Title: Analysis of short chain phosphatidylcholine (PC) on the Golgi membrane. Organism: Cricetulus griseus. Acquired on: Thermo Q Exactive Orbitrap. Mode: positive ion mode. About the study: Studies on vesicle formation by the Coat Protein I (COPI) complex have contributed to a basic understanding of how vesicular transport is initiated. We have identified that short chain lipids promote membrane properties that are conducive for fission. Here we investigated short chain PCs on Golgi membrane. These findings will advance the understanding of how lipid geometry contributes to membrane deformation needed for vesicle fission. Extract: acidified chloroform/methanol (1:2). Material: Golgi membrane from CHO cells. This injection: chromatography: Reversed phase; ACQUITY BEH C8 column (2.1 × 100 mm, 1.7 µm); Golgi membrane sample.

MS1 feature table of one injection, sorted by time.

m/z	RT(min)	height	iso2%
657.581	21.31	2.5e6	-
729.652	21.31	2.3e6	-
804.854	21.31	1.9e6	-
787.825	21.31	1.8e6	-
940.870	21.31	1.7e6	-
773.810	21.31	1.5e6	22
899.841	21.31	1.3e6	-
903.858	21.31	1.2e6	-
701.753	21.31	1.1e6	-
799.826	21.31	1.1e6	-
794.868	21.31	1.1e6	-
635.596	21.31	9.6e5	-
369.332	21.31	9.2e5	-
619.565	21.31	8.9e5	-
759.794	21.31	8.8e5	-
531.408	21.31	8.7e5	-
823.866	21.31	7.7e5	-
776.728	21.31	7.4e5	-
755.667	21.31	6.9e5	-
792.850	21.31	6.8e5	-
643.602	21.31	6.6e5	-
632.633	21.31	6.5e5	-
233.226	21.31	5.6e5	-
727.768	21.31	5.5e5	-
743.763	21.31	5.2e5	-
820.847	21.31	4.8e5	-
741.784	21.31	4.7e5	-
762.807	21.31	4.5e5	-
808.847	21.31	4.4e5	-
746.782	21.31	4.3e5	-
645.690	21.31	4.3e5	-
904.870	21.34	2.4e6	-
965.849	21.34	1.8e6	-
661.613	21.34	1.5e6	-
687.629	21.34	1.3e6	-
822.862	21.34	9.0e5	-
757.779	21.34	6.7e5	-
928.872	21.34	6.5e5	-
631.602	21.34	6.4e5	-
755.799	21.34	6.0e5	-
706.779	21.34	5.9e5	-
697.366	21.34	4.7e5	-
367.336	21.34	3.8e5	-
734.811	21.36	3.1e6	19
808.884	21.36	1.5e6	21
367.227	21.36	1.0e6	-
738.712	21.36	7.5e5	-
991.866	21.36	6.6e5	-
930.886	21.36	5.8e5	-
674.725	21.36	3.6e5	-
381.351	21.36	3.6e5	-
214.098	21.36	3.3e5	-
849.816	21.39	4.9e6	-
633.581	21.39	4.2e6	-
875.842	21.39	4.0e6	-
659.597	21.39	2.5e6	-
942.885	21.39	2.3e6	-
715.769	21.39	2.1e6	-
813.842	21.39	2.1e6	-
818.870	21.39	1.9e6	23
801.841	21.39	1.7e6	17
897.823	21.39	1.4e6	-
923.879	21.39	7.9e5	-
702.757	21.39	6.0e5	-
967.887	21.39	5.9e5	-
923.838	21.39	5.5e5	-
689.752	21.39	5.4e5	-
848.877	21.39	5.4e5	-
675.737	21.39	5.1e5	-
836.878	21.39	5.0e5	-
688.741	21.39	4.7e5	-
806.832	21.39	4.3e5	-
831.883	21.39	4.2e5	-
645.618	21.41	4.6e6	-
651.608	21.41	1.0e6	-
924.880	21.41	9.3e5	-
625.592	21.41	8.3e5	-
760.585	21.41	7.5e5	-
769.815	21.41	7.0e5	-
721.799	21.41	5.9e5	-
746.815	21.41	5.4e5	-
693.768	21.41	3.4e5	-
217.195	21.41	3.3e5	-
937.898	21.43	4.6e6	-
757.683	21.43	3.4e6	-
944.901	21.43	3.0e6	-
832.886	21.43	2.5e6	27
729.784	21.43	2.0e6	-
815.857	21.43	1.6e6	24
748.827	21.43	1.3e6	18
827.858	21.43	1.3e6	-
844.889	21.43	1.1e6	-
785.810	21.43	9.4e5	-
881.872	21.43	8.8e5	-
257.226	21.43	7.9e5	-
850.894	21.43	7.7e5	-
703.768	21.43	7.0e5	-
259.242	21.43	6.9e5	-
735.702	21.43	6.6e5	-
880.906	21.43	5.3e5	-
732.800	21.43	4.9e5	-
783.699	21.43	4.9e5	-
822.900	21.43	4.8e5	-
369.320	21.43	4.6e5	-
684.203	21.43	4.3e5	-
920.937	21.43	4.3e5	-
923.955	21.43	4.2e5	-
219.210	21.43	3.9e5	-
671.706	21.43	3.4e5	-
778.744	21.46	3.9e6	-
607.602	21.46	2.0e6	-
633.618	21.46	1.4e6	-
906.885	21.46	1.4e6	-
689.645	21.46	5.2e5	-
967.870	21.46	4.9e5	-
922.952	21.46	3.3e5	-
762.843	21.48	2.1e6	14
846.901	21.48	1.9e6	-
829.872	21.48	1.6e6	-
864.909	21.48	1.1e6	-
836.915	21.48	1.0e6	-
717.783	21.48	6.9e5	-
932.901	21.48	5.3e5	-
895.887	21.50	2.4e6	-
383.367	21.50	2.4e6	-
673.649	21.50	1.7e6	-
757.816	21.50	1.5e6	-
743.800	21.50	1.2e6	-
841.873	21.50	9.3e5	-
903.873	21.50	9.3e5	-
977.929	21.50	8.8e5	-
766.744	21.50	7.0e5	-
797.847	21.50	5.1e5	-
970.916	21.50	4.3e5	-
946.916	21.53	3.8e6	-
850.931	21.53	1.5e6	20
972.933	21.53	7.3e5	-
731.798	21.53	5.4e5	-
890.925	21.53	3.8e5	-
776.859	21.55	3.9e6	17
965.925	21.55	1.6e6	-
855.889	21.55	1.3e6	-
843.888	21.55	1.1e6	-
848.915	21.55	5.7e5	-
962.982	21.55	3.3e5	-
908.936	21.55	3.3e5	-
780.760	21.58	4.4e6	18
991.945	21.58	2.9e6	-
860.917	21.58	1.4e6	27
758.819	21.58	9.3e5	-
635.634	21.58	6.8e5	-
785.715	21.58	6.4e5	-
661.649	21.58	5.1e5	-
934.916	21.58	4.3e5	-
878.924	21.58	3.4e5	-
857.904	21.60	1.3e6	25
869.905	21.60	1.0e6	-
745.815	21.60	8.2e5	-
892.941	21.60	5.5e5	-
864.875	21.60	4.3e5	-
865.878	21.60	3.9e5	-
904.940	21.60	3.8e5	-
887.944	21.60	3.6e5	-
649.650	21.62	2.1e6	-
874.933	21.62	2.0e6	29
948.930	21.62	1.8e6	23
771.832	21.62	1.4e6	-
923.917	21.62	7.0e5	-
811.862	21.62	4.6e5	-
864.947	21.62	4.1e5	-
790.874	21.65	1.5e6	19
675.665	21.65	1.4e6	-
871.919	21.65	1.2e6	-
906.957	21.65	7.1e5	29
974.946	21.65	6.7e5	-
788.862	21.65	5.9e5	-
368.234	21.65	4.5e5	-
804.890	21.67	2.6e6	17
888.949	21.67	1.5e6	-
878.963	21.67	7.9e5	-
883.920	21.67	6.5e5	-
993.955	21.67	3.5e5	-
892.979	21.72	1.4e6	23
897.936	21.72	1.3e6	-
885.935	21.72	1.3e6	-
785.847	21.72	1.1e6	-
932.972	21.72	3.5e5	-
818.906	21.74	5.2e6	19
799.863	21.74	1.6e6	-
902.964	21.74	1.6e6	26
773.846	21.74	6.9e5	-
759.830	21.74	6.7e5	17
964.998	21.74	4.5e5	34
802.879	21.74	4.4e5	-
946.988	21.74	4.2e5	-
844.927	21.74	4.1e5	-
839.892	21.74	4.0e5	-
920.972	21.74	3.8e5	-
991.013	21.74	3.7e5	-
825.879	21.74	3.4e5	-
899.950	21.77	1.4e6	26
911.952	21.77	9.0e5	-
928.984	21.77	8.6e5	-
787.862	21.77	8.5e5	-
816.893	21.77	6.0e5	-
934.989	21.77	5.7e5	-
916.980	21.79	2.0e6	-
832.921	21.79	1.9e6	21
813.879	21.79	1.6e6	-
830.909	21.79	6.6e5	-
906.995	21.79	4.3e5	-
571.378	21.79	3.5e5	-
930.996	21.82	1.4e6	-
913.966	21.82	1.2e6	34
827.895	21.82	8.6e5	-
921.010	21.82	8.4e5	-
925.967	21.82	7.7e5	-
949.005	21.82	7.4e5	30
801.877	21.82	5.3e5	-
853.910	21.82	4.4e5	-
881.941	21.82	3.6e5	-
846.937	21.84	2.3e6	18
935.026	21.86	1.2e6	24
939.982	21.86	8.1e5	-
927.981	21.86	7.3e5	-
860.953	21.89	3.9e6	23
841.910	21.91	1.2e6	-
945.011	21.91	1.1e6	27
941.997	21.91	9.3e5	-
815.893	21.91	5.0e5	-
874.969	21.93	1.8e6	20
959.027	21.93	1.5e6	-
829.909	21.93	7.4e5	-
953.998	21.93	6.6e5	-
971.031	21.93	6.1e5	-
858.941	21.93	5.4e5	-
977.035	21.93	4.0e5	34
855.926	21.96	1.1e6	-
963.060	21.96	6.1e5	24
991.050	21.96	4.6e5	30
968.013	21.96	4.5e5	-
956.013	21.97	7.3e5	-
872.957	21.98	6.3e5	-
888.984	22.00	2.3e6	23
973.043	22.01	9.7e5	-
977.073	22.02	9.9e5	26
869.942	22.02	6.7e5	-
903.000	22.03	4.6e6	21
883.958	22.03	1.1e6	-
987.058	22.03	9.8e5	-
984.043	22.03	8.0e5	-
982.028	22.03	7.7e5	-
970.028	22.03	7.5e5	-
843.925	22.03	5.6e5	-
975.060	22.03	4.3e5	-
857.940	22.05	4.7e5	-
884.961	22.08	7.2e5	-
985.047	22.08	6.2e5	-
900.990	22.08	4.9e5	-
996.042	22.08	4.5e5	-
917.016	22.11	1.6e6	23
871.957	22.11	5.8e5	-
897.973	22.12	1.1e6	-
915.005	22.12	6.6e5	-
931.031	22.13	2.9e6	23
911.989	22.15	6.3e5	-
885.972	22.15	5.1e5	-
899.988	22.17	4.6e5	-
945.047	22.18	4.4e6	24
943.036	22.21	4.9e5	-
959.062	22.23	1.9e6	26
926.005	22.23	1.0e6	-
940.021	22.23	9.1e5	-
957.051	22.23	6.7e5	-
914.004	22.23	6.2e5	-
973.078	22.26	2.5e6	27
954.037	22.28	6.4e5	-
928.020	22.28	4.8e5	-
987.093	22.30	4.2e6	28
971.069	22.30	3.9e5	-
968.052	22.31	8.2e5	-
942.036	22.31	3.9e5	-
985.082	22.36	4.3e5	-
982.068	22.38	7.5e5	-
956.052	22.38	4.3e5	-
984.083	22.42	4.7e5	-
970.067	22.42	4.5e5	-
996.084	22.43	4.1e5	-
